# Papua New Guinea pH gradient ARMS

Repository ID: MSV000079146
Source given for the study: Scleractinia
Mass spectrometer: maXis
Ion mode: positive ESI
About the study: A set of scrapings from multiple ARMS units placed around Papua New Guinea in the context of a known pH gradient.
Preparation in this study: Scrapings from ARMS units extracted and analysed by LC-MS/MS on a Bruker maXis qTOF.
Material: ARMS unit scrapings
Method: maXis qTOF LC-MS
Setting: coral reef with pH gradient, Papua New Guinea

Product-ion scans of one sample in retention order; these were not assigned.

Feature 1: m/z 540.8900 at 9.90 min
mz 100.958 abund 64, mz 129.991 abund 94, mz 158.964 abund 129, mz 174.085 abund 64, mz 200.953 abund 999, mz 201.954 abund 112, mz 214.140 abund 77, mz 226.949 abund 315,
mz 227.002 abund 112, mz 242.925 abund 88, mz 243.943 abund 110, mz 244.870 abund 88, mz 265.973 abund 70, mz 266.970 abund 92, mz 268.941 abund 85, mz 269.937 abund 85,
mz 279.154 abund 99, mz 291.892 abund 90, mz 338.932 abund 77, mz 367.895 abund 94, mz 380.923 abund 103, mz 391.289 abund 96, mz 414.120 abund 66, mz 444.237 abund 85,
mz 459.360 abund 88, mz 470.422 abund 79, mz 525.256 abund 92, mz 537.589 abund 81

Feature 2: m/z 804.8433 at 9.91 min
mz 226.953 abund 999, mz 228.955 abund 115, mz 244.920 abund 136, mz 352.915 abund 107, mz 362.935 abund 156, mz 367.140 abund 130, mz 394.307 abund 125, mz 400.890 abund 112,
mz 430.915 abund 415, mz 437.206 abund 146, mz 441.303 abund 123, mz 446.901 abund 222, mz 447.891 abund 133, mz 467.044 abund 138, mz 472.908 abund 170, mz 531.895 abund 128,
mz 599.882 abund 117, mz 619.419 abund 123, mz 621.844 abund 110, mz 633.116 abund 130, mz 635.878 abund 133, mz 657.860 abund 149, mz 702.855 abund 130, mz 738.792 abund 120,
mz 739.171 abund 128, mz 768.557 abund 125, mz 778.815 abund 138, mz 801.048 abund 130

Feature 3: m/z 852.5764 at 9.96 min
mz 130.043 abund 79, mz 201.046 abund 82, mz 226.786 abund 79, mz 227.059 abund 195, mz 243.042 abund 73, mz 295.074 abund 108, mz 307.040 abund 99, mz 311.054 abund 82,
mz 379.087 abund 171, mz 397.422 abund 81, mz 405.118 abund 114, mz 431.110 abund 113, mz 444.153 abund 73, mz 447.143 abund 96, mz 448.121 abund 116, mz 449.162 abund 92,
mz 456.413 abund 88, mz 513.112 abund 76, mz 515.131 abund 122, mz 525.072 abund 82, mz 557.098 abund 85, mz 580.191 abund 84, mz 689.350 abund 76, mz 725.461 abund 98,
mz 784.966 abund 999, mz 785.969 abund 218, mz 787.966 abund 124, mz 806.970 abund 134

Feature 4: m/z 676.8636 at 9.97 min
mz 159.039 abund 191, mz 201.047 abund 562, mz 227.059 abund 364, mz 242.091 abund 202, mz 244.058 abund 213, mz 245.061 abund 217, mz 266.089 abund 411, mz 269.082 abund 191,
mz 337.089 abund 878, mz 338.086 abund 176, mz 363.101 abund 176, mz 402.134 abund 264, mz 403.157 abund 165, mz 405.107 abund 999, mz 407.106 abund 264, mz 407.137 abund 217,
mz 417.422 abund 202, mz 431.126 abund 312, mz 448.116 abund 422, mz 473.132 abund 654, mz 475.166 abund 261, mz 485.409 abund 180, mz 499.171 abund 184, mz 515.144 abund 180,
mz 541.132 abund 353, mz 541.165 abund 180, mz 567.172 abund 169, mz 672.298 abund 180

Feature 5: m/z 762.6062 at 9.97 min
mz 159.044 abund 130, mz 184.161 abund 277, mz 217.029 abund 118, mz 219.023 abund 135, mz 227.059 abund 907, mz 263.030 abund 123, mz 354.085 abund 149, mz 355.058 abund 237,
mz 356.056 abund 118, mz 358.095 abund 130, mz 363.101 abund 175, mz 409.481 abund 156, mz 413.466 abund 118, mz 421.077 abund 130, mz 431.127 abund 182, mz 541.140 abund 154,
mz 564.811 abund 123, mz 566.828 abund 123, mz 582.605 abund 135, mz 582.824 abund 999, mz 583.823 abund 199, mz 584.839 abund 194, mz 600.840 abund 635, mz 601.844 abund 485,
mz 602.838 abund 154, mz 606.181 abund 159, mz 625.157 abund 142, mz 760.923 abund 156

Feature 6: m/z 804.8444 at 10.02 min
mz 158.967 abund 228, mz 200.952 abund 151, mz 204.081 abund 157, mz 216.932 abund 148, mz 226.950 abund 999, mz 257.048 abund 230, mz 265.956 abund 180, mz 295.144 abund 171,
mz 336.930 abund 160, mz 352.235 abund 151, mz 362.927 abund 579, mz 430.913 abund 464, mz 431.171 abund 183, mz 498.898 abund 204, mz 499.898 abund 163, mz 514.880 abund 127,
mz 515.883 abund 148, mz 530.871 abund 145, mz 565.398 abund 133, mz 566.887 abund 189, mz 598.897 abund 127, mz 599.881 abund 183, mz 605.399 abund 127, mz 634.861 abund 213,
mz 673.959 abund 154, mz 690.892 abund 136, mz 762.125 abund 151, mz 801.548 abund 163

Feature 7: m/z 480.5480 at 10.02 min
mz 158.956 abund 67, mz 193.089 abund 108, mz 207.118 abund 91, mz 213.151 abund 82, mz 226.948 abund 71, mz 230.058 abund 67, mz 240.063 abund 111, mz 240.267 abund 103,
mz 242.281 abund 69, mz 243.057 abund 79, mz 243.287 abund 77, mz 249.133 abund 72, mz 264.928 abund 71, mz 297.305 abund 89, mz 306.235 abund 104, mz 333.319 abund 86,
mz 343.029 abund 89, mz 352.967 abund 74, mz 443.277 abund 69, mz 465.737 abund 104, mz 477.827 abund 91, mz 477.875 abund 40, mz 478.545 abund 52, mz 478.837 abund 40,
mz 480.550 abund 999

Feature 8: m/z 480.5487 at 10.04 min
mz 119.114 abund 399, mz 123.070 abund 666, mz 184.929 abund 765, mz 192.155 abund 982, mz 203.043 abund 816, mz 230.990 abund 932, mz 240.105 abund 516, mz 249.202 abund 999,
mz 260.205 abund 666, mz 271.331 abund 765, mz 295.180 abund 599, mz 312.157 abund 782, mz 320.950 abund 399, mz 321.332 abund 416, mz 353.190 abund 849, mz 361.040 abund 483,
mz 361.259 abund 399, mz 378.306 abund 899, mz 419.689 abund 449, mz 421.289 abund 266, mz 421.362 abund 782, mz 423.354 abund 716, mz 425.384 abund 566, mz 475.782 abund 849,
mz 478.503 abund 500

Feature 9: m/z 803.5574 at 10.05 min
mz 121.130 abund 152, mz 133.132 abund 159, mz 135.116 abund 164, mz 135.151 abund 241, mz 147.169 abund 145, mz 185.183 abund 188, mz 197.182 abund 145, mz 198.160 abund 159,
mz 199.159 abund 247, mz 211.204 abund 152, mz 225.173 abund 173, mz 227.006 abund 999, mz 263.236 abund 241, mz 276.208 abund 145, mz 295.011 abund 241, mz 363.010 abund 173,
mz 393.346 abund 150, mz 429.379 abund 179, mz 431.017 abund 177, mz 445.414 abund 213, mz 465.436 abund 145, mz 473.440 abund 164, mz 565.539 abund 223, mz 567.023 abund 291,
mz 583.552 abund 413, mz 605.541 abund 872, mz 606.552 abund 577, mz 607.545 abund 182

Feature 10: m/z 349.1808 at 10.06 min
mz 119.123 abund 753, mz 123.085 abund 815, mz 123.110 abund 999, mz 213.057 abund 507, mz 332.303 abund 876

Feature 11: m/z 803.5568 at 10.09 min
mz 147.119 abund 227, mz 158.964 abund 284, mz 159.037 abund 211, mz 173.135 abund 198, mz 195.113 abund 198, mz 199.151 abund 246, mz 204.133 abund 169, mz 226.952 abund 999,
mz 227.956 abund 179, mz 243.938 abund 185, mz 269.189 abund 188, mz 294.936 abund 220, mz 324.954 abund 191, mz 362.926 abund 495, mz 364.938 abund 207, mz 421.915 abund 169,
mz 430.916 abund 249, mz 447.902 abund 201, mz 449.268 abund 191, mz 473.898 abund 198, mz 483.093 abund 188, mz 498.888 abund 294, mz 566.893 abund 195, mz 583.412 abund 179,
mz 605.395 abund 265, mz 606.389 abund 236, mz 637.846 abund 220, mz 660.879 abund 169

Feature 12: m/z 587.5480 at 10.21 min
mz 135.003 abund 135, mz 158.966 abund 298, mz 174.944 abund 118, mz 200.955 abund 99, mz 226.952 abund 348, mz 227.959 abund 227, mz 288.160 abund 95, mz 294.946 abund 109,
mz 336.922 abund 324, mz 363.920 abund 92, mz 380.934 abund 111, mz 381.233 abund 111, mz 401.919 abund 90, mz 402.957 abund 107, mz 404.919 abund 253, mz 430.909 abund 107,
mz 451.109 abund 128, mz 451.232 abund 142, mz 452.006 abund 99, mz 472.885 abund 97, mz 490.875 abund 114, mz 514.284 abund 107, mz 532.293 abund 90, mz 540.901 abund 149,
mz 573.171 abund 88, mz 583.298 abund 114, mz 584.899 abund 128, mz 587.547 abund 999

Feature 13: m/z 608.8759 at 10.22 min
mz 136.111 abund 114, mz 158.964 abund 175, mz 200.952 abund 633, mz 200.984 abund 110, mz 216.928 abund 106, mz 226.953 abund 204, mz 249.173 abund 102, mz 254.909 abund 117,
mz 255.125 abund 125, mz 265.973 abund 244, mz 268.944 abund 154, mz 294.940 abund 102, mz 311.054 abund 108, mz 312.970 abund 102, mz 336.931 abund 999, mz 337.931 abund 117,
mz 362.927 abund 204, mz 404.912 abund 310, mz 405.912 abund 121, mz 437.202 abund 117, mz 472.902 abund 198, mz 474.476 abund 156, mz 478.760 abund 106, mz 498.081 abund 114,
mz 522.000 abund 129, mz 582.881 abund 139, mz 583.862 abund 110, mz 605.369 abund 104

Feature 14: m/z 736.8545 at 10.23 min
mz 158.968 abund 140, mz 200.967 abund 125, mz 202.992 abund 96, mz 226.951 abund 999, mz 228.950 abund 109, mz 242.925 abund 98, mz 294.945 abund 96, mz 327.878 abund 107,
mz 333.168 abund 102, mz 362.926 abund 283, mz 381.300 abund 142, mz 404.921 abund 93, mz 414.274 abund 116, mz 430.915 abund 247, mz 431.922 abund 171, mz 437.872 abund 87,
mz 466.219 abund 93, mz 469.310 abund 96, mz 469.918 abund 100, mz 489.894 abund 109, mz 498.892 abund 174, mz 532.855 abund 107, mz 566.914 abund 169, mz 572.839 abund 169,
mz 598.884 abund 100, mz 600.990 abund 85, mz 702.873 abund 225, mz 733.516 abund 98

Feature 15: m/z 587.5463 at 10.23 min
mz 122.060 abund 103, mz 158.960 abund 184, mz 159.175 abund 73, mz 200.953 abund 105, mz 216.928 abund 63, mz 226.953 abund 283, mz 228.038 abund 71, mz 230.038 abund 65,
mz 235.134 abund 65, mz 244.979 abund 79, mz 270.982 abund 71, mz 294.950 abund 184, mz 336.927 abund 145, mz 365.940 abund 129, mz 377.242 abund 123, mz 379.398 abund 63,
mz 449.265 abund 85, mz 451.237 abund 85, mz 452.256 abund 83, mz 457.358 abund 77, mz 467.880 abund 97, mz 487.342 abund 129, mz 519.021 abund 73, mz 566.905 abund 77,
mz 571.544 abund 115, mz 585.454 abund 79, mz 585.570 abund 63, mz 587.550 abund 999

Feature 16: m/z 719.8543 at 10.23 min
mz 158.964 abund 235, mz 200.952 abund 301, mz 226.953 abund 843, mz 227.948 abund 166, mz 239.965 abund 283, mz 242.929 abund 470, mz 243.945 abund 999, mz 263.121 abund 166,
mz 265.963 abund 211, mz 266.964 abund 159, mz 303.144 abund 173, mz 310.927 abund 166, mz 311.926 abund 166, mz 336.925 abund 321, mz 357.906 abund 200, mz 361.151 abund 162,
mz 362.923 abund 218, mz 378.902 abund 294, mz 379.918 abund 218, mz 380.907 abund 156, mz 401.951 abund 156, mz 430.904 abund 180, mz 443.923 abund 173, mz 444.939 abund 200,
mz 447.904 abund 242, mz 463.883 abund 190, mz 468.896 abund 232, mz 623.871 abund 190

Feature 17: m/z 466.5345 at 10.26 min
mz 90.974 abund 96, mz 158.964 abund 88, mz 159.964 abund 70, mz 161.036 abund 39, mz 179.064 abund 96, mz 197.984 abund 92, mz 214.119 abund 51, mz 226.953 abund 187,
mz 263.172 abund 144, mz 277.169 abund 129, mz 297.127 abund 113, mz 309.161 abund 103, mz 331.074 abund 51, mz 343.188 abund 68, mz 346.651 abund 31, mz 377.218 abund 74,
mz 385.160 abund 35, mz 466.531 abund 999

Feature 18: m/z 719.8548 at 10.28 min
mz 158.960 abund 140, mz 184.068 abund 96, mz 200.952 abund 181, mz 226.949 abund 999, mz 227.797 abund 106, mz 243.940 abund 106, mz 244.985 abund 92, mz 310.936 abund 269,
mz 311.926 abund 118, mz 331.150 abund 94, mz 336.921 abund 134, mz 360.322 abund 96, mz 362.919 abund 114, mz 363.935 abund 112, mz 378.909 abund 191, mz 379.930 abund 114,
mz 430.913 abund 239, mz 446.913 abund 106, mz 447.881 abund 150, mz 456.837 abund 98, mz 472.896 abund 102, mz 476.897 abund 130, mz 480.550 abund 98, mz 488.831 abund 94,
mz 491.232 abund 96, mz 498.907 abund 112, mz 608.869 abund 161, mz 652.307 abund 100

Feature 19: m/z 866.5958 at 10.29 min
mz 90.975 abund 116, mz 158.966 abund 149, mz 226.956 abund 406, mz 265.965 abund 165, mz 294.937 abund 101, mz 336.928 abund 176, mz 362.919 abund 171, mz 371.131 abund 121,
mz 391.914 abund 130, mz 404.904 abund 200, mz 416.377 abund 136, mz 430.913 abund 121, mz 459.939 abund 105, mz 465.015 abund 130, mz 514.865 abund 99, mz 551.874 abund 103,
mz 556.869 abund 112, mz 587.558 abund 136, mz 612.458 abund 147, mz 624.863 abund 123, mz 662.373 abund 108, mz 692.829 abund 108, mz 702.896 abund 110, mz 798.604 abund 999,
mz 799.606 abund 566, mz 800.606 abund 233, mz 821.591 abund 108, mz 863.614 abund 101

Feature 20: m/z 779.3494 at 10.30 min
mz 217.098 abund 135, mz 226.953 abund 240, mz 265.965 abund 140, mz 270.980 abund 118, mz 284.905 abund 138, mz 298.139 abund 120, mz 308.891 abund 110, mz 321.204 abund 135,
mz 362.919 abund 118, mz 381.318 abund 118, mz 420.897 abund 181, mz 430.906 abund 138, mz 447.918 abund 133, mz 465.208 abund 151, mz 506.859 abund 128, mz 522.435 abund 140,
mz 592.824 abund 148, mz 596.552 abund 531, mz 597.556 abund 146, mz 597.616 abund 133, mz 614.568 abund 999, mz 615.563 abund 294, mz 616.573 abund 199, mz 619.061 abund 120,
mz 634.913 abund 138, mz 642.508 abund 138, mz 650.874 abund 120, mz 719.882 abund 151

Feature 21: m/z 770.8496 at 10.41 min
mz 90.984 abund 54, mz 135.054 abund 51, mz 149.069 abund 53, mz 158.963 abund 108, mz 209.036 abund 46, mz 226.950 abund 999, mz 265.957 abund 59, mz 294.941 abund 185,
mz 296.947 abund 52, mz 311.191 abund 52, mz 362.927 abund 563, mz 363.934 abund 108, mz 364.933 abund 64, mz 428.923 abund 59, mz 430.478 abund 48, mz 430.918 abund 337,
mz 431.906 abund 59, mz 451.199 abund 45, mz 456.426 abund 43, mz 498.907 abund 163, mz 569.388 abund 43, mz 585.498 abund 46, mz 638.531 abund 45, mz 704.863 abund 43,
mz 706.856 abund 52, mz 735.858 abund 50, mz 767.526 abund 45, mz 768.706 abund 46

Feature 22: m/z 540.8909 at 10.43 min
mz 106.952 abund 86, mz 135.007 abund 128, mz 158.961 abund 80, mz 175.957 abund 103, mz 197.967 abund 99, mz 200.951 abund 999, mz 201.949 abund 87, mz 226.954 abund 289,
mz 237.103 abund 106, mz 243.946 abund 92, mz 245.081 abund 135, mz 252.914 abund 96, mz 253.107 abund 86, mz 265.969 abund 65, mz 268.301 abund 72, mz 310.931 abund 82,
mz 343.117 abund 96, mz 407.235 abund 68, mz 453.289 abund 72, mz 465.291 abund 128, mz 473.799 abund 75, mz 476.384 abund 77, mz 481.279 abund 74, mz 482.302 abund 72,
mz 502.505 abund 75, mz 538.026 abund 77, mz 538.340 abund 154, mz 539.351 abund 77

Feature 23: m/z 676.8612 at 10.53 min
mz 129.998 abund 176, mz 158.974 abund 133, mz 200.969 abund 233, mz 226.965 abund 170, mz 244.902 abund 148, mz 265.979 abund 324, mz 271.020 abund 145, mz 333.963 abund 142,
mz 336.947 abund 212, mz 362.952 abund 188, mz 375.965 abund 170, mz 379.931 abund 136, mz 401.963 abund 203, mz 404.937 abund 999, mz 405.933 abund 142, mz 406.953 abund 136,
mz 408.013 abund 179, mz 430.935 abund 412, mz 439.176 abund 148, mz 447.922 abund 279, mz 451.325 abund 142, mz 451.778 abund 139, mz 475.231 abund 166, mz 540.921 abund 191,
mz 541.943 abund 215, mz 566.903 abund 160, mz 579.938 abund 136, mz 607.466 abund 142

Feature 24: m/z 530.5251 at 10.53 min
mz 100.966 abund 128, mz 106.958 abund 151, mz 107.973 abund 168, mz 124.118 abund 137, mz 158.976 abund 525, mz 159.974 abund 117, mz 193.098 abund 160, mz 200.973 abund 131,
mz 210.801 abund 137, mz 226.963 abund 999, mz 237.196 abund 94, mz 243.972 abund 94, mz 251.023 abund 128, mz 294.953 abund 303, mz 309.119 abund 143, mz 327.259 abund 106,
mz 329.133 abund 91, mz 345.135 abund 117, mz 352.935 abund 97, mz 362.951 abund 120, mz 393.324 abund 146, mz 441.406 abund 128, mz 447.856 abund 131, mz 455.398 abund 143,
mz 465.302 abund 94, mz 469.392 abund 108, mz 469.819 abund 137, mz 480.840 abund 137

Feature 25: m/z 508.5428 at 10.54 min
mz 129.989 abund 613, mz 158.974 abund 887, mz 164.945 abund 757, mz 174.944 abund 596, mz 200.961 abund 774, mz 217.943 abund 628, mz 226.976 abund 596, mz 230.939 abund 580,
mz 239.972 abund 838, mz 243.146 abund 822, mz 255.050 abund 564, mz 256.275 abund 645, mz 284.317 abund 757, mz 285.140 abund 725, mz 295.161 abund 628, mz 311.268 abund 902,
mz 349.258 abund 580, mz 353.242 abund 628, mz 369.185 abund 838, mz 372.173 abund 790, mz 372.199 abund 757, mz 373.199 abund 613, mz 390.186 abund 967, mz 394.254 abund 677,
mz 464.562 abund 790, mz 468.426 abund 983, mz 472.765 abund 919, mz 506.360 abund 999

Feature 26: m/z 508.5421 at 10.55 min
mz 130.005 abund 718, mz 202.988 abund 718, mz 226.998 abund 543, mz 228.074 abund 351, mz 228.276 abund 999, mz 242.954 abund 666, mz 243.991 abund 649, mz 254.136 abund 929,
mz 258.966 abund 561, mz 262.914 abund 684, mz 265.185 abund 824, mz 303.241 abund 421, mz 350.407 abund 946, mz 353.147 abund 596, mz 371.217 abund 824, mz 375.201 abund 684,
mz 465.455 abund 946, mz 503.335 abund 333

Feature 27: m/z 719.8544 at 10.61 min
mz 107.971 abund 170, mz 158.970 abund 280, mz 200.966 abund 183, mz 226.963 abund 999, mz 242.944 abund 154, mz 243.951 abund 296, mz 244.939 abund 161, mz 265.975 abund 177,
mz 294.958 abund 302, mz 322.048 abund 177, mz 336.948 abund 318, mz 362.945 abund 296, mz 363.949 abund 177, mz 378.939 abund 167, mz 392.241 abund 161, mz 400.909 abund 164,
mz 420.897 abund 177, mz 421.372 abund 157, mz 447.011 abund 157, mz 456.903 abund 173, mz 488.922 abund 154, mz 495.603 abund 186, mz 514.905 abund 164, mz 516.139 abund 167,
mz 540.951 abund 180, mz 639.941 abund 157, mz 651.085 abund 167, mz 683.654 abund 167

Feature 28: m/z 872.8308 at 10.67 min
mz 158.985 abund 272, mz 226.974 abund 999, mz 228.978 abund 160, mz 249.192 abund 168, mz 294.968 abund 164, mz 295.981 abund 179, mz 362.964 abund 477, mz 430.947 abund 291,
mz 431.965 abund 186, mz 447.930 abund 183, mz 498.952 abund 466, mz 499.984 abund 216, mz 521.565 abund 194, mz 533.496 abund 209, mz 537.627 abund 194, mz 541.951 abund 209,
mz 566.957 abund 354, mz 605.990 abund 212, mz 635.946 abund 179, mz 666.921 abund 198, mz 668.988 abund 242, mz 702.924 abund 205, mz 733.934 abund 179, mz 770.897 abund 186,
mz 770.934 abund 246, mz 802.881 abund 175, mz 838.928 abund 287, mz 869.837 abund 198

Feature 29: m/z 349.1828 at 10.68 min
mz 136.038 abund 984, mz 212.066 abund 277, mz 232.085 abund 522, mz 233.089 abund 999

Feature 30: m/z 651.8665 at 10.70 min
mz 158.965 abund 128, mz 174.939 abund 154, mz 200.954 abund 150, mz 208.110 abund 119, mz 221.977 abund 100, mz 226.953 abund 999, mz 236.128 abund 102, mz 242.926 abund 102,
mz 243.936 abund 166, mz 258.904 abund 138, mz 264.934 abund 100, mz 265.973 abund 178, mz 294.931 abund 130, mz 310.912 abund 102, mz 312.061 abund 166, mz 318.166 abund 114,
mz 353.161 abund 102, mz 362.933 abund 104, mz 379.925 abund 230, mz 404.920 abund 112, mz 415.270 abund 104, mz 423.208 abund 104, mz 519.275 abund 123, mz 556.795 abund 102,
mz 585.011 abund 128, mz 641.809 abund 123, mz 649.424 abund 104, mz 649.463 abund 135

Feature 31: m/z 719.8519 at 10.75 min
mz 153.049 abund 136, mz 158.965 abund 275, mz 193.084 abund 155, mz 200.956 abund 332, mz 218.917 abund 164, mz 226.953 abund 999, mz 228.953 abund 145, mz 242.924 abund 177,
mz 243.943 abund 269, mz 244.933 abund 155, mz 265.976 abund 196, mz 268.956 abund 209, mz 294.947 abund 168, mz 336.919 abund 168, mz 353.922 abund 145, mz 362.933 abund 281,
mz 379.926 abund 142, mz 420.883 abund 136, mz 421.904 abund 168, mz 462.874 abund 218, mz 472.913 abund 209, mz 517.880 abund 136, mz 528.914 abund 142, mz 536.878 abund 155,
mz 540.884 abund 152, mz 601.259 abund 209, mz 608.877 abund 149, mz 665.464 abund 158

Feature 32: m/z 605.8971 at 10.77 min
mz 158.965 abund 155, mz 195.005 abund 188, mz 200.952 abund 504, mz 216.922 abund 168, mz 226.949 abund 733, mz 236.136 abund 198, mz 264.938 abund 209, mz 265.133 abund 165,
mz 265.965 abund 915, mz 294.937 abund 219, mz 311.936 abund 192, mz 335.737 abund 168, mz 336.929 abund 999, mz 362.166 abund 235, mz 362.927 abund 175, mz 378.902 abund 188,
mz 401.018 abund 229, mz 401.941 abund 272, mz 402.950 abund 151, mz 404.918 abund 272, mz 430.913 abund 161, mz 447.916 abund 215, mz 467.122 abund 172, mz 469.269 abund 175,
mz 472.909 abund 175, mz 500.901 abund 158, mz 538.350 abund 165, mz 539.468 abund 209

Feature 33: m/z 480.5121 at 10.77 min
mz 129.988 abund 64, mz 135.005 abund 90, mz 170.964 abund 70, mz 215.129 abund 62, mz 218.914 abund 32, mz 223.136 abund 71, mz 226.947 abund 125, mz 228.264 abund 59,
mz 229.748 abund 45, mz 230.062 abund 65, mz 239.771 abund 52, mz 255.258 abund 65, mz 256.255 abund 55, mz 257.278 abund 81, mz 275.122 abund 75, mz 277.885 abund 26,
mz 329.195 abund 62, mz 350.948 abund 87, mz 352.960 abund 64, mz 354.387 abund 82, mz 360.958 abund 46, mz 361.231 abund 45, mz 407.167 abund 65, mz 409.226 abund 46,
mz 426.252 abund 68, mz 442.265 abund 42, mz 449.240 abund 58, mz 480.512 abund 999

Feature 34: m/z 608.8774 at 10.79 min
mz 90.974 abund 143, mz 129.984 abund 151, mz 132.987 abund 174, mz 135.000 abund 127, mz 158.966 abund 225, mz 181.087 abund 137, mz 200.952 abund 999, mz 226.952 abund 209,
mz 228.953 abund 145, mz 242.942 abund 127, mz 265.962 abund 373, mz 268.935 abund 330, mz 271.011 abund 140, mz 283.266 abund 140, mz 284.272 abund 172, mz 305.154 abund 153,
mz 310.930 abund 148, mz 323.142 abund 174, mz 336.927 abund 182, mz 362.932 abund 124, mz 443.920 abund 145, mz 474.871 abund 148, mz 494.827 abund 143, mz 539.450 abund 130,
mz 543.436 abund 367, mz 544.448 abund 143, mz 605.248 abund 140, mz 606.402 abund 140

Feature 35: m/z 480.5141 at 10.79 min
mz 137.053 abund 93, mz 162.939 abund 85, mz 216.919 abund 81, mz 226.959 abund 105, mz 230.924 abund 75, mz 242.289 abund 97, mz 256.268 abund 71, mz 265.967 abund 97,
mz 271.241 abund 140, mz 276.087 abund 73, mz 277.133 abund 105, mz 294.144 abund 99, mz 352.950 abund 57, mz 426.450 abund 123, mz 433.217 abund 81, mz 435.291 abund 55,
mz 439.307 abund 87, mz 478.264 abund 71, mz 478.308 abund 51, mz 480.517 abund 999

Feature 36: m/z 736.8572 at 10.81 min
mz 158.963 abund 340, mz 226.953 abund 999, mz 242.922 abund 182, mz 277.179 abund 152, mz 325.202 abund 146, mz 362.929 abund 391, mz 381.222 abund 131, mz 381.296 abund 179,
mz 393.963 abund 170, mz 394.880 abund 140, mz 396.884 abund 179, mz 414.261 abund 149, mz 424.273 abund 173, mz 430.918 abund 549, mz 434.928 abund 215, mz 465.218 abund 176,
mz 466.958 abund 170, mz 474.957 abund 209, mz 494.578 abund 134, mz 498.901 abund 739, mz 533.256 abund 146, mz 535.159 abund 140, mz 566.883 abund 337, mz 567.880 abund 167,
mz 702.862 abund 161, mz 702.904 abund 224, mz 703.843 abund 155, mz 735.005 abund 137

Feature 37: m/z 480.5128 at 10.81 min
mz 140.959 abund 30, mz 173.078 abund 38, mz 200.953 abund 35, mz 222.120 abund 57, mz 228.232 abund 50, mz 229.229 abund 65, mz 270.313 abund 56, mz 309.161 abund 65,
mz 309.854 abund 51, mz 312.333 abund 33, mz 345.248 abund 40, mz 347.140 abund 38, mz 350.966 abund 36, mz 360.962 abund 40, mz 390.117 abund 25, mz 453.264 abund 44,
mz 477.019 abund 34, mz 478.285 abund 71, mz 480.512 abund 999

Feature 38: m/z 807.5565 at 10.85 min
mz 129.985 abund 203, mz 150.129 abund 124, mz 158.965 abund 228, mz 226.950 abund 999, mz 226.982 abund 95, mz 265.960 abund 176, mz 294.938 abund 153, mz 356.973 abund 143,
mz 362.926 abund 310, mz 362.959 abund 184, mz 378.921 abund 116, mz 401.930 abund 174, mz 404.893 abund 126, mz 430.907 abund 362, mz 432.927 abund 122, mz 469.909 abund 153,
mz 472.894 abund 110, mz 497.161 abund 97, mz 497.304 abund 488, mz 498.331 abund 141, mz 602.179 abund 101, mz 635.862 abund 122, mz 659.468 abund 95, mz 702.851 abund 244,
mz 748.483 abund 97, mz 770.841 abund 225, mz 805.621 abund 149, mz 807.548 abund 956

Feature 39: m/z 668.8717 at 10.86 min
mz 125.014 abund 93, mz 158.962 abund 290, mz 200.942 abund 101, mz 226.950 abund 999, mz 227.955 abund 144, mz 228.944 abund 134, mz 270.972 abund 82, mz 279.178 abund 82,
mz 298.897 abund 103, mz 313.301 abund 88, mz 327.893 abund 86, mz 362.924 abund 499, mz 397.086 abund 78, mz 423.135 abund 78, mz 430.914 abund 691, mz 431.915 abund 99,
mz 462.860 abund 86, mz 465.222 abund 99, mz 472.925 abund 105, mz 498.902 abund 116, mz 533.245 abund 78, mz 552.038 abund 90, mz 566.877 abund 252, mz 566.956 abund 95,
mz 567.865 abund 103, mz 608.849 abund 84, mz 630.368 abund 82, mz 634.875 abund 88

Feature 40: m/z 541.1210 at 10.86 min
mz 130.997 abund 130, mz 140.137 abund 87, mz 158.960 abund 130, mz 173.079 abund 82, mz 175.022 abund 67, mz 197.983 abund 98, mz 200.950 abund 597, mz 226.947 abund 232,
mz 249.146 abund 83, mz 251.044 abund 102, mz 252.880 abund 80, mz 253.149 abund 89, mz 263.981 abund 83, mz 265.951 abund 83, mz 270.972 abund 80, mz 279.228 abund 126,
mz 295.145 abund 82, mz 336.924 abund 106, mz 339.148 abund 98, mz 378.906 abund 85, mz 417.350 abund 132, mz 471.761 abund 130, mz 502.483 abund 100, mz 503.474 abund 78,
mz 503.514 abund 76, mz 516.340 abund 109, mz 538.344 abund 74, mz 541.115 abund 999

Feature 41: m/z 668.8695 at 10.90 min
mz 158.963 abund 345, mz 163.021 abund 86, mz 216.922 abund 86, mz 226.950 abund 999, mz 227.953 abund 198, mz 242.919 abund 88, mz 276.928 abund 81, mz 294.939 abund 83,
mz 311.939 abund 84, mz 321.234 abund 84, mz 336.927 abund 88, mz 354.893 abund 105, mz 362.924 abund 253, mz 363.921 abund 84, mz 381.303 abund 83, mz 393.880 abund 103,
mz 394.888 abund 178, mz 397.935 abund 81, mz 430.907 abund 470, mz 462.924 abund 118, mz 498.889 abund 101, mz 499.896 abund 138, mz 534.394 abund 83, mz 566.947 abund 105,
mz 567.895 abund 185, mz 570.867 abund 94, mz 631.053 abund 108, mz 634.875 abund 178

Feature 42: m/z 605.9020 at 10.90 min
mz 129.996 abund 172, mz 158.963 abund 235, mz 198.050 abund 82, mz 200.949 abund 999, mz 226.952 abund 733, mz 227.957 abund 111, mz 228.962 abund 133, mz 243.937 abund 106,
mz 265.960 abund 835, mz 278.171 abund 135, mz 294.933 abund 145, mz 295.124 abund 106, mz 301.214 abund 94, mz 310.921 abund 85, mz 336.923 abund 174, mz 366.911 abund 138,
mz 370.040 abund 102, mz 379.910 abund 90, mz 404.921 abund 94, mz 441.912 abund 121, mz 494.573 abund 99, mz 496.256 abund 123, mz 536.803 abund 85, mz 541.368 abund 114,
mz 542.856 abund 92, mz 603.526 abund 143, mz 604.315 abund 99, mz 604.381 abund 148

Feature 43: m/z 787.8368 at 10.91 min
mz 124.048 abund 147, mz 158.960 abund 322, mz 226.949 abund 999, mz 228.971 abund 138, mz 242.923 abund 150, mz 243.934 abund 122, mz 265.956 abund 143, mz 270.985 abund 117,
mz 294.938 abund 189, mz 311.058 abund 127, mz 312.963 abund 120, mz 328.931 abund 154, mz 362.924 abund 301, mz 376.963 abund 120, mz 379.916 abund 380, mz 402.889 abund 122,
mz 404.907 abund 136, mz 430.905 abund 456, mz 446.894 abund 235, mz 460.961 abund 138, mz 472.900 abund 203, mz 498.882 abund 198, mz 514.904 abund 124, mz 608.886 abund 161,
mz 620.310 abund 117, mz 676.861 abund 120, mz 721.603 abund 131, mz 764.164 abund 168

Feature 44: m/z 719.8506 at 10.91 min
mz 158.962 abund 288, mz 197.974 abund 259, mz 200.953 abund 152, mz 226.949 abund 999, mz 227.951 abund 205, mz 239.962 abund 155, mz 242.926 abund 158, mz 243.937 abund 180,
mz 244.930 abund 164, mz 257.097 abund 199, mz 265.974 abund 161, mz 294.929 abund 183, mz 301.148 abund 212, mz 305.091 abund 168, mz 337.929 abund 155, mz 352.232 abund 161,
mz 362.921 abund 405, mz 378.892 abund 149, mz 378.916 abund 174, mz 379.914 abund 294, mz 430.930 abund 161, mz 447.909 abund 183, mz 449.281 abund 161, mz 490.942 abund 161,
mz 494.578 abund 180, mz 515.892 abund 161, mz 537.913 abund 190, mz 717.578 abund 149

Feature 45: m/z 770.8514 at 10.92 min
mz 129.987 abund 56, mz 158.963 abund 140, mz 181.073 abund 46, mz 200.958 abund 42, mz 226.948 abund 999, mz 227.950 abund 54, mz 251.157 abund 44, mz 284.173 abund 43,
mz 294.934 abund 351, mz 322.193 abund 51, mz 362.922 abund 687, mz 363.928 abund 107, mz 375.923 abund 45, mz 430.910 abund 491, mz 469.920 abund 41, mz 475.272 abund 41,
mz 495.563 abund 50, mz 498.891 abund 108, mz 499.897 abund 49, mz 540.862 abund 40, mz 541.352 abund 41, mz 566.887 abund 60, mz 634.859 abund 49, mz 702.828 abund 56,
mz 702.871 abund 65

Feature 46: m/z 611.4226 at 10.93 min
mz 120.053 abund 174, mz 123.943 abund 182, mz 135.002 abund 111, mz 137.013 abund 124, mz 158.961 abund 106, mz 184.885 abund 114, mz 200.951 abund 774, mz 226.950 abund 656,
mz 268.940 abund 148, mz 268.948 abund 111, mz 297.144 abund 172, mz 336.857 abund 159, mz 336.917 abund 204, mz 337.931 abund 159, mz 340.953 abund 122, mz 408.914 abund 111,
mz 432.924 abund 145, mz 447.892 abund 135, mz 453.194 abund 169, mz 454.169 abund 111, mz 475.276 abund 156, mz 499.225 abund 135, mz 542.951 abund 111, mz 543.433 abund 999,
mz 544.426 abund 624, mz 544.490 abund 108, mz 546.435 abund 140, mz 562.867 abund 130

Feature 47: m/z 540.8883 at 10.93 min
mz 106.951 abund 101, mz 129.985 abund 135, mz 133.986 abund 192, mz 158.963 abund 266, mz 184.101 abund 112, mz 200.949 abund 999, mz 201.958 abund 112, mz 202.952 abund 116,
mz 209.756 abund 76, mz 226.947 abund 399, mz 238.143 abund 87, mz 239.965 abund 97, mz 265.955 abund 135, mz 273.115 abund 99, mz 283.295 abund 80, mz 329.183 abund 99,
mz 336.918 abund 97, mz 366.140 abund 74, mz 379.924 abund 93, mz 402.976 abund 95, mz 407.025 abund 89, mz 407.101 abund 99, mz 421.224 abund 116, mz 436.484 abund 89,
mz 440.343 abund 110, mz 499.278 abund 89, mz 502.486 abund 95, mz 538.610 abund 89

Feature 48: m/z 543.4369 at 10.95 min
mz 106.952 abund 171, mz 123.117 abund 140, mz 134.998 abund 171, mz 158.962 abund 184, mz 200.951 abund 999, mz 226.952 abund 320, mz 242.926 abund 120, mz 247.170 abund 140,
mz 270.987 abund 152, mz 271.043 abund 171, mz 273.180 abund 174, mz 298.927 abund 225, mz 299.157 abund 130, mz 303.198 abund 140, mz 315.145 abund 146, mz 335.211 abund 117,
mz 338.960 abund 140, mz 366.910 abund 143, mz 451.514 abund 133, mz 475.383 abund 152, mz 476.422 abund 120, mz 477.357 abund 117, mz 502.495 abund 219, mz 503.499 abund 146,
mz 540.839 abund 143, mz 541.125 abund 149, mz 541.279 abund 114, mz 543.430 abund 460

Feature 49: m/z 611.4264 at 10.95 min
mz 135.000 abund 140, mz 158.969 abund 130, mz 175.033 abund 148, mz 197.975 abund 130, mz 200.951 abund 999, mz 200.979 abund 164, mz 226.949 abund 431, mz 228.964 abund 96,
mz 232.895 abund 143, mz 242.914 abund 127, mz 270.971 abund 127, mz 273.269 abund 138, mz 274.141 abund 132, mz 294.942 abund 127, mz 298.913 abund 109, mz 336.928 abund 330,
mz 337.032 abund 140, mz 362.925 abund 117, mz 430.923 abund 135, mz 444.970 abund 148, mz 473.053 abund 122, mz 476.416 abund 99, mz 538.569 abund 101, mz 543.439 abund 716,
mz 544.442 abund 374, mz 545.431 abund 99, mz 546.417 abund 101, mz 609.348 abund 99

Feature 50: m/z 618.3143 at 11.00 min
mz 158.961 abund 79, mz 193.145 abund 69, mz 198.972 abund 55, mz 200.956 abund 49, mz 207.954 abund 51, mz 226.956 abund 126, mz 259.916 abund 59, mz 265.964 abund 65,
mz 315.062 abund 187, mz 317.055 abund 112, mz 333.069 abund 572, mz 335.065 abund 108, mz 336.069 abund 53, mz 336.925 abund 64, mz 362.928 abund 55, mz 412.874 abund 52,
mz 422.481 abund 61, mz 434.909 abund 50, mz 435.436 abund 52, mz 441.939 abund 53, mz 521.228 abund 999, mz 522.227 abund 426, mz 522.307 abund 76, mz 523.227 abund 560,
mz 524.236 abund 88, mz 577.291 abund 161, mz 579.278 abund 57, mz 616.481 abund 53

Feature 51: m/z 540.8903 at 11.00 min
mz 129.987 abund 111, mz 197.971 abund 176, mz 200.954 abund 999, mz 201.953 abund 139, mz 221.113 abund 142, mz 226.951 abund 501, mz 227.951 abund 161, mz 243.949 abund 139,
mz 244.967 abund 121, mz 265.962 abund 124, mz 266.831 abund 118, mz 266.964 abund 186, mz 270.972 abund 176, mz 305.141 abund 164, mz 307.963 abund 247, mz 336.929 abund 584,
mz 337.948 abund 124, mz 360.865 abund 118, mz 362.939 abund 121, mz 401.948 abund 142, mz 404.928 abund 186, mz 430.911 abund 207, mz 473.901 abund 118, mz 475.409 abund 139,
mz 481.286 abund 133, mz 498.887 abund 124, mz 502.499 abund 127, mz 539.300 abund 176
